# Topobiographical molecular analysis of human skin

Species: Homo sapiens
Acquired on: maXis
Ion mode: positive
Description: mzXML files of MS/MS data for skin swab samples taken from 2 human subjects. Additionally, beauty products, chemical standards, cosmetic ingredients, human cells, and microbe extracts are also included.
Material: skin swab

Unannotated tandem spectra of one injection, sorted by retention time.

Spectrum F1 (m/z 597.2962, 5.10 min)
{"mz_values": [595.339,123.077,227.064,309.122,438.665,237.064,365.139,323.127,586.538,189.123,577.525,142.096,145.069,164.081,211.091,347.178,409.226,453.238,119.083,215.142,261.108,261.311,303.046,308.165,347.145,349.233,397.220,427.873],
 "intensity_values": [999,404,404,303,293,273,273,262,262,252,252,242,242,242,242,242,242,242,232,232,232,232,232,232,232,232,232,232]}

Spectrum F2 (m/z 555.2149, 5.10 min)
{"mz_values": [227.128,261.106,189.116,495.213,538.342,115.057,155.058,471.224,143.086,137.056,193.127,237.104,458.761,137.132,142.001,211.128,225.106,265.120,334.148,513.125,528.982,553.316,133.063,137.097,148.083,215.055,262.108,265.162],
 "intensity_values": [999,999,860,860,833,749,749,749,722,694,694,694,694,666,666,666,666,666,666,666,666,666,638,638,638,638,638,638]}

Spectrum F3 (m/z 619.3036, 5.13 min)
{"mz_values": [601.320,201.110,401.215,273.168,473.271,602.322,111.042,402.219,101.057,529.260,129.052,202.114,474.273,603.320,530.265,291.175,365.137,274.169,183.098,415.224,109.102,491.290,429.247,149.096,604.316,275.175,292.198,337.232],
 "intensity_values": [999,990,927,607,373,362,276,249,217,196,110,110,102,92,85,64,64,61,60,57,55,50,47,45,45,44,44,44]}

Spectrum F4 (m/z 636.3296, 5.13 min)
{"mz_values": [601.319,201.109,401.214,111.043,602.321,619.328,273.167,101.057,129.052,529.261,473.270,402.215,603.325,337.101,419.223,620.334,291.179,274.170,202.113,229.085,474.277,112.045,121.063,183.099,365.132,530.271,403.222,531.262],
 "intensity_values": [999,663,625,416,342,339,211,210,185,157,155,127,102,96,93,85,81,74,67,61,56,51,51,51,47,46,40,39]}

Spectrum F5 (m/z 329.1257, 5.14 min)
{"mz_values": [149.058,191.176,275.077,315.119,265.122,257.070,105.032,137.130,107.084,327.125,121.099,311.183,259.082,276.084,111.043,203.083,126.968,237.122,149.132,176.940,98.984,277.206,279.230,101.059,111.080,203.019,211.122,297.243],
 "intensity_values": [999,533,327,292,272,219,209,150,143,129,125,115,108,97,94,94,91,91,87,87,84,84,84,80,80,80,80,80]}

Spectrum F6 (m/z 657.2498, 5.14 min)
{"mz_values": [257.068,275.079,457.168,337.103,293.211,229.109,595.989,655.321,620.811,105.033,138.997,215.023,349.192,353.119,580.601,637.543,321.193,336.230,338.099,387.113,395.241,627.836,95.048,149.093,198.054,223.145,229.925,293.087],
 "intensity_values": [999,881,518,490,327,254,254,254,236,227,227,227,227,227,218,218,209,209,209,209,209,209,200,200,200,200,200,200]}

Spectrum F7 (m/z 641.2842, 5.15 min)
{"mz_values": [639.294,329.133,201.108,603.327,337.100,111.042,602.332,99.041,277.210,437.139,455.225,189.120,464.713,480.575,535.969,182.059,229.064,205.119,279.220,318.302,101.057,123.080,153.089,174.092,211.065,227.016,227.128,131.080],
 "intensity_values": [999,568,431,382,333,323,304,274,264,264,264,255,255,255,255,245,245,235,235,235,225,225,225,225,225,225,225,216]}

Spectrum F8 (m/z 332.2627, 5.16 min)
{"mz_values": [149.057,105.033,191.175,135.114,123.115,150.060,119.083,195.077,198.054,229.085,162.078,209.189,213.080,297.235,105.068,187.072,237.101,124.096,136.115,155.135,193.083,106.034,133.098,191.105,277.193,295.185,232.140,249.222],
 "intensity_values": [999,528,301,272,198,140,116,116,111,111,107,103,103,103,95,95,95,91,91,91,91,87,87,87,87,87,83,83]}

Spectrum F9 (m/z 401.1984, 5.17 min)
{"mz_values": [201.110,111.043,273.167,255.156,101.059,183.099,202.114,129.052,274.171],
 "intensity_values": [999,277,255,139,118,98,87,70,45]}

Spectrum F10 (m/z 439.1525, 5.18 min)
{"mz_values": [437.189,201.041,304.137,392.420,400.078,372.154,404.372,405.325,95.050,238.072,391.098,105.064,111.044,159.077,297.156,367.093,197.990,236.089,385.102,240.151,310.119,402.232,419.378,421.220,436.237],
 "intensity_values": [999,204,190,190,176,169,169,169,155,155,155,148,148,148,148,148,141,141,141,134,134,134,134,134,91]}

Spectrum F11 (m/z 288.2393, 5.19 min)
{"mz_values": [106.085,227.198,270.240,228.203,107.088,183.172,184.182,271.241,130.064,201.014,286.048,109.100,162.093,165.157,105.899,199.080,205.196,191.096,286.267,88.071,201.113,263.194],
 "intensity_values": [999,636,255,151,60,44,30,30,27,26,26,25,24,24,23,23,23,21,21,20,20,20]}

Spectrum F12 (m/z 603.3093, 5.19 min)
{"mz_values": [415.230,227.126,585.327,567.311,416.232,228.133,397.220,125.095,568.318,398.217,107.083,587.344,549.303,415.282,586.333,97.098,399.228,307.178,219.053,135.080,601.345,101.091,177.094,372.411,485.267,197.126,365.132,119.091],
 "intensity_values": [999,749,389,335,267,253,244,207,207,187,182,176,156,142,139,97,97,85,82,79,77,74,74,74,74,71,71,68]}

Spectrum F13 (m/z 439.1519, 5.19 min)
{"mz_values": [105.028,437.197,235.081,227.241,344.076,189.125,340.692,287.186,353.657,400.050,304.081,420.258,243.091,402.280],
 "intensity_values": [999,706,609,560,560,536,536,512,512,512,487,487,463,463]}

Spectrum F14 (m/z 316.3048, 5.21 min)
{"mz_values": [149.058,105.031,177.087,150.061,106.086,107.087,88.071,229.091,301.179,110.975,226.081,266.186,293.868,104.966,109.061,192.087,261.144,291.199,124.045,294.086,112.081,216.132,275.066,279.226,287.108,150.117,163.099,167.002],
 "intensity_values": [999,279,184,100,98,62,60,60,57,55,55,55,55,52,52,52,52,52,50,50,48,48,48,48,48,45,45,45]}

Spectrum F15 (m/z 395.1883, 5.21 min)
{"mz_values": [177.089,105.032,273.166,201.110,178.093,377.194,123.041,106.038,195.104,101.060,274.173,111.043,267.147,129.052],
 "intensity_values": [999,252,208,180,129,76,52,40,39,33,33,26,23,21]}

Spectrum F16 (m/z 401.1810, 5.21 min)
{"mz_values": [201.111,129.049,273.169,243.124,225.107,211.140,399.235,105.033,114.947,193.113,397.196,273.262,101.059,111.041,183.098,185.060,371.176,187.045,199.074,257.216,285.141,358.090,150.061,202.098,237.153,245.183,296.139,366.233],
 "intensity_values": [999,237,225,212,206,175,169,156,156,156,150,144,137,137,137,131,131,125,125,125,125,125,119,119,119,119,119,119]}

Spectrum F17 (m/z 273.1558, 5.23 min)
{"mz_values": [201.110,129.052,111.042,101.057,183.101,202.113,130.056,102.062,99.042,123.077,147.067,103.070,112.044,127.109,113.062,117.053,109.101,137.094,155.106,145.120,91.053,95.083,158.992,201.054,95.046,100.964,121.063,139.109],
 "intensity_values": [999,758,694,216,158,86,79,69,65,53,53,49,46,46,37,37,34,34,34,33,32,29,29,29,28,26,26,25]}

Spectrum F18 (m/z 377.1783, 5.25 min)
{"mz_values": [177.089,105.032,183.100,178.093,255.156,123.041,201.110,111.043,191.177,129.052,135.117,151.092,195.100,106.036,209.187,165.089,153.127],
 "intensity_values": [999,466,161,110,89,87,72,64,64,63,59,48,46,27,23,22,22]}

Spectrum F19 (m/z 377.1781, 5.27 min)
{"mz_values": [177.089,105.031,191.176,157.122,201.111,192.180,178.092,275.082,231.117,149.057,357.225,111.044,135.116,183.099,107.029,121.101,149.134,158.086,231.169,252.146,129.048,226.081,107.066,232.086,352.242,121.065,179.150,195.118],
 "intensity_values": [999,640,406,291,291,245,234,213,208,203,203,187,161,151,146,130,130,130,130,130,125,125,120,120,120,109,109,109]}

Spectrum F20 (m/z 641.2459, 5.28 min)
{"mz_values": [157.099,143.080,129.070,115.052,200.148,210.012,119.079,313.138,379.099,639.258,121.107,199.145,331.179,359.182,585.416,269.238,331.211,497.151,148.090,251.090,263.201,375.271,397.192,468.087,638.401,638.547,105.068,149.054],
 "intensity_values": [999,914,850,786,786,553,531,531,531,531,510,510,510,510,510,489,489,489,468,468,468,468,468,468,468,468,446,446]}

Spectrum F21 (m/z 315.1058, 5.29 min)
{"mz_values": [149.058,105.031,255.228,150.061,177.090,313.160,277.213,256.232,106.084,229.101,106.034,128.059,135.117,139.116,281.103,127.033,293.095,137.097,139.006,155.101,163.074,198.149,235.201,293.126,196.075,260.206,109.104,271.035],
 "intensity_values": [999,528,350,196,176,131,126,108,98,83,68,68,63,63,63,60,60,58,55,55,55,55,55,55,53,53,50,50]}

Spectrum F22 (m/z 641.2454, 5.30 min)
{"mz_values": [331.180,121.098,337.204,424.204,131.085,297.132,194.096,227.134,260.171,399.240,123.080,143.083,177.085,213.048,367.040,401.149,95.085,233.065,283.023,97.064,105.064,115.052,158.098,446.205,467.296,519.595,151.110,184.120],
 "intensity_values": [999,850,617,617,574,531,510,510,510,510,489,489,489,489,489,489,468,468,468,446,446,446,446,446,446,446,425,425]}

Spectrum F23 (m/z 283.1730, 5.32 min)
{"mz_values": [125.095,167.141,139.118,223.017,129.019,241.255,250.102,281.138,273.167,229.034,194.120,245.046,243.210],
 "intensity_values": [999,691,666,640,614,614,614,614,589,564,538,512,487]}

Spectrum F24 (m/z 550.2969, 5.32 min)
{"mz_values": [315.178,273.166,115.073,533.290,401.215,515.280,473.269,402.219,337.106,201.110,474.279,534.296,111.043,229.922,316.183,101.058,538.489,547.358,407.244,147.080,526.989,115.971,119.083,317.185,213.129,372.676,514.315,527.191],
 "intensity_values": [999,806,646,624,601,460,345,316,271,227,145,145,141,137,130,126,115,111,97,93,93,89,89,89,85,85,85,85]}

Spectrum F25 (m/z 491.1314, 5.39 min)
{"mz_values": [334.094,475.107,149.058,105.032,335.099,371.077,267.050,476.107,336.090,285.061,179.000,345.061,106.035,241.042,197.013,353.067,160.986,489.211],
 "intensity_values": [999,163,163,118,84,64,58,47,39,31,26,26,24,23,23,22,21,20]}

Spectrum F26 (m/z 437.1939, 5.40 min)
{"mz_values": [399.077,105.033,435.192,155.093,417.083,421.359,149.054,170.998,259.140,178.087,331.207,163.112,314.190,212.178,284.259,335.174,153.123,228.117,235.133,334.091,435.249],
 "intensity_values": [999,799,690,563,545,509,490,454,454,436,418,381,381,363,363,363,345,345,345,345,345]}

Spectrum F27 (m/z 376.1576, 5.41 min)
{"mz_values": [149.058,105.031,150.061,106.036],
 "intensity_values": [999,297,134,28]}

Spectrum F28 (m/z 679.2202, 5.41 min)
{"mz_values": [365.133,337.101,366.136,338.104,367.139,339.101],
 "intensity_values": [999,460,213,101,45,39]}

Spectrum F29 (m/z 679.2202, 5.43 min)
{"mz_values": [365.134,337.102,366.137,338.105,485.289,339.246,361.236,365.228,226.932,367.143,163.076,267.138,337.036],
 "intensity_values": [999,470,200,92,32,30,28,28,22,21,21,21,21]}

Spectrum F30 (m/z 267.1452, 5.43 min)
{"mz_values": [149.058,105.032,150.062,197.009,254.126,106.035,121.100,133.063,121.024,148.812,149.127,191.182,221.103,93.071,247.167,142.167,177.091,179.001,198.077,247.073,265.132],
 "intensity_values": [999,374,196,57,51,49,49,45,43,43,41,41,41,39,39,37,37,37,37,37,25]}
